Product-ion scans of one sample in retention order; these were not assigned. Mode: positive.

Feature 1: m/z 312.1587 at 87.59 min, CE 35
227.0753:100 111.9881:6 164.1182:4

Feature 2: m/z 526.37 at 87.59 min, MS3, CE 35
181.0616:100 467.4219:31 199.0099:24 439.3435:16 171.4936:11 203.5190:11 269.3159:10 163.0403:9 265.2727:8 187.1937:7 241.4851:5 271.1746:5 323.5389:3 225.1409:3

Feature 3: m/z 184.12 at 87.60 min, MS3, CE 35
86.0533:100 124.8877:34

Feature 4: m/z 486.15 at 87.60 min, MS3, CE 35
401.1180:100 468.3821:32 458.3029:19 373.2485:18 357.1328:13 383.1920:13 192.2345:11 359.2995:5 338.3119:5 279.1405:3 336.3792:3 364.0767:3 341.2154:3 293.3142:2 185.0945:2 260.2921:2 444.4412:2 149.0077:2 164.0690:2 286.1982:1 354.8571:1 251.1096:1 442.1404:1 160.8537:1 201.0911:1 331.2112:1 244.2388:1

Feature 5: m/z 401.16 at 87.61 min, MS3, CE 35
279.0069:100 373.1795:73 357.1506:46 213.1714:40 359.2729:32 201.0501:30 253.0740:27 261.0268:26 383.4820:18 332.3395:14 331.1168:14 353.3514:13 341.2089:9

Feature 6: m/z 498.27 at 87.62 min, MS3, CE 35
427.2104:100 480.2049:46 399.3693:29 376.3361:28 470.2739:27 383.3185:12 213.0080:10 277.1413:10 371.1845:10 322.3455:10 270.2294:9 454.5286:8 373.2784:7 409.2023:6 353.3263:6 175.0569:6 385.3262:5 367.0393:5 310.4766:5 381.4365:5 391.1762:4 338.3250:4 253.1471:4 251.4043:4 263.1922:4 324.1054:4 227.2400:4 240.1014:3

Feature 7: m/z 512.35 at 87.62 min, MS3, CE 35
427.3813:100 383.2246:48 399.3267:44 484.2962:41 390.3893:35 341.1055:33 277.0805:28 385.3140:20 241.2442:18 364.2279:12 411.1500:10 312.1861:8 284.2948:8 359.0347:6 278.9243:5 260.3072:3 305.2542:3 279.5954:2

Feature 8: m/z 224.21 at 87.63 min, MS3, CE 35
151.2210:100 94.9559:68 168.3114:34 112.0826:29 133.0454:23 99.0074:10 82.7592:8

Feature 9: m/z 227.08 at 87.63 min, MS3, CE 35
199.0539:100 197.0356:56 168.9492:37 209.0605:5 140.9022:3 171.0571:1

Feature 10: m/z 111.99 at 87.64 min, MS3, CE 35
68.9368:100 69.9652:5

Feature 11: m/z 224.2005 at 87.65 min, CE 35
151.0096:100 168.0385:77 94.9268:37 109.0351:31 133.0325:28 123.0716:20 82.9736:15 154.0410:13 92.8995:11 104.9840:10 80.9442:9 106.9839:8 91.0118:7 68.9489:7 78.9173:6 140.1264:4 128.0316:4 66.9333:3 142.0440:3 97.9122:3 116.0694:3 74.0370:2 170.1389:2 72.0289:2 112.0905:2 156.1313:2 126.1354:2 125.0512:2

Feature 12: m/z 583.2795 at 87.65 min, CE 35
498.2893:100 512.2646:58 312.1670:32 298.1463:31 272.2378:28 286.2381:20 427.2733:17 470.2570:16 227.0339:9 565.3572:8 484.4880:8 399.2396:6 201.0381:5 435.2997:5 376.2287:4 338.3190:3 461.4118:3 252.7350:3 456.3561:3 383.3353:2 348.0825:2 568.2964:2 289.2058:2 350.2863:2 390.4129:2 197.1737:2 324.2980:2 411.2517:2

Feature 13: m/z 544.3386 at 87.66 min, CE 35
526.3701:100 184.1033:15 484.3183:3 457.2792:3

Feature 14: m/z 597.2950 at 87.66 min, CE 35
512.2309:100 484.2394:18 312.1289:17 286.2607:17 449.3517:6 427.1772:6 390.1999:6 399.2238:4 227.1315:4 468.4384:2 201.1267:2 362.1539:2 409.2297:2 475.2815:2 578.4162:2 579.5797:1 494.2463:1 272.1138:1 582.3478:1 458.4197:1

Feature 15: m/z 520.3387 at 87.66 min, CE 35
502.4825:100 184.0421:76

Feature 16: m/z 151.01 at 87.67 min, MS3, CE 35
94.9417:100 133.0862:89 123.0327:50 91.0356:21 106.9091:20 93.0474:8 80.8559:7 108.5949:7 69.0436:3

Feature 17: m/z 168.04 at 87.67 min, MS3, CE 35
151.1625:100 123.0703:99 108.9296:87 97.9832:38 111.9124:32 81.0812:28 107.1145:17 132.8550:15 149.9582:14 109.9908:13 83.1104:10 94.9568:9 95.9664:7 140.3450:7 126.1337:5 84.1869:5 105.0547:5 152.1803:4 100.1125:3 72.0174:3

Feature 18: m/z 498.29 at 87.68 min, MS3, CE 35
427.2577:100 470.2583:44 399.1992:40 376.3250:26 480.3386:24 385.0358:18 277.2737:17 429.3974:16 456.3130:14 261.0507:9 350.3120:9 409.0101:9 305.1772:8 359.5761:8 454.3353:8 253.2421:7 343.4515:6 201.0184:5 369.2135:5 411.3699:5 298.3255:5 268.0496:4 317.1082:4 430.2285:4 357.4246:4 383.3025:4 220.2229:4 202.3376:4

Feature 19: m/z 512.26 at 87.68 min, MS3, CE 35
427.2371:100 383.2580:20 399.2202:19 390.2351:13 381.4711:10 409.3205:9 484.2823:9 344.9487:8 355.1329:8 367.3062:7 385.2614:7 468.5677:7 497.3117:7 263.1833:7 305.2649:6 225.1697:6 470.6596:5 317.4020:5 336.3517:5 252.7876:4 213.1973:4 312.3019:4 295.2858:4 331.0934:4 494.2282:3 482.6444:3 248.9877:3 226.8208:3

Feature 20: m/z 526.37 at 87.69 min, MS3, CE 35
181.0105:100 467.2772:30 439.3829:29 235.2099:17 241.1440:13 508.1051:13 269.1929:12 178.9503:10 156.5166:8 307.1508:7 154.1388:5 215.4400:4 299.0338:3 287.7526:3 166.2103:2 201.4429:1

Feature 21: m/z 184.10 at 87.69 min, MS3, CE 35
85.9447:100 124.9992:34 59.9185:16 166.0890:15 97.8917:12 70.9312:6

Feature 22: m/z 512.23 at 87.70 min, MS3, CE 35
427.2891:100 484.2780:55 399.2311:46 390.0176:45 494.3718:21 305.3627:10 400.9494:9 277.1842:9 373.2557:7 324.4604:7 326.3461:6 345.3679:6 411.3287:5 367.2393:5 383.5488:5 468.4973:5 412.9186:4 364.1807:4 186.6288:4 293.0180:4 352.2057:4 384.9799:3 429.1209:3 166.0534:2 470.5060:2 195.0605:2 263.1246:2 323.4407:2

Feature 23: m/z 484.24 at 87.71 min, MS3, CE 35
399.1902:100 401.3253:24 362.2973:24 371.2437:20 466.2831:8 357.2361:8 319.1711:6 397.3675:6 317.3181:6 186.8835:4 193.5170:4 333.5148:3 199.2114:3 260.3288:2 239.1290:2 399.8418:2

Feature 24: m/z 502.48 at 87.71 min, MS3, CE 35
443.3603:100 161.0721:2 458.1683:1 163.0618:1 164.9244:1 192.4276:1

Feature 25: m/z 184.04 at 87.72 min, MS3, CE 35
86.0021:100 124.9228:59 166.0177:11 59.9090:8 71.1982:6

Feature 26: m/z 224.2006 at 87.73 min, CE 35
150.9489:100 168.1142:70 94.9602:29 133.0350:21 108.9688:21 123.0109:16 153.9884:14 80.9479:13 82.9574:12 107.0080:8 90.9250:8 105.0513:7 92.9087:5 78.9756:4 97.9135:4 182.2190:4 196.1755:3 74.0825:2 112.0449:2 182.9864:2 131.0576:2 70.9614:2 125.8905:2 128.0707:2 140.0991:2 156.1553:2 121.9996:1 170.1308:1

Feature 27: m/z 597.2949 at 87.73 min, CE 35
512.2724:100 286.1647:20 312.2852:18 484.2573:16 427.1265:9 227.0310:6 399.2167:6 201.0922:4 449.2720:4 390.3555:4 494.2574:3 468.3353:2 362.3010:2 364.3049:2 383.2898:2 579.2973:1 444.2078:1

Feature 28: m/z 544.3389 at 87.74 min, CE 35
526.4901:100 184.0459:15 457.3576:2 439.4625:2 527.4803:1 525.1837:1

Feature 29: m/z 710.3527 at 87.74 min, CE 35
597.3137:100 312.3684:2 286.1885:1 692.5466:1

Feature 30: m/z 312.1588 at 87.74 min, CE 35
227.0490:100 111.9749:8 164.1236:4 293.1622:1 294.2499:1 199.1693:1

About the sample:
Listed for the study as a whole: food metagenome, blank sample
Instrument: LTQ-FT (Thermo Fisher Scientific)
Run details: organism: food metagenome; food: Pork sausage Vienna
Project: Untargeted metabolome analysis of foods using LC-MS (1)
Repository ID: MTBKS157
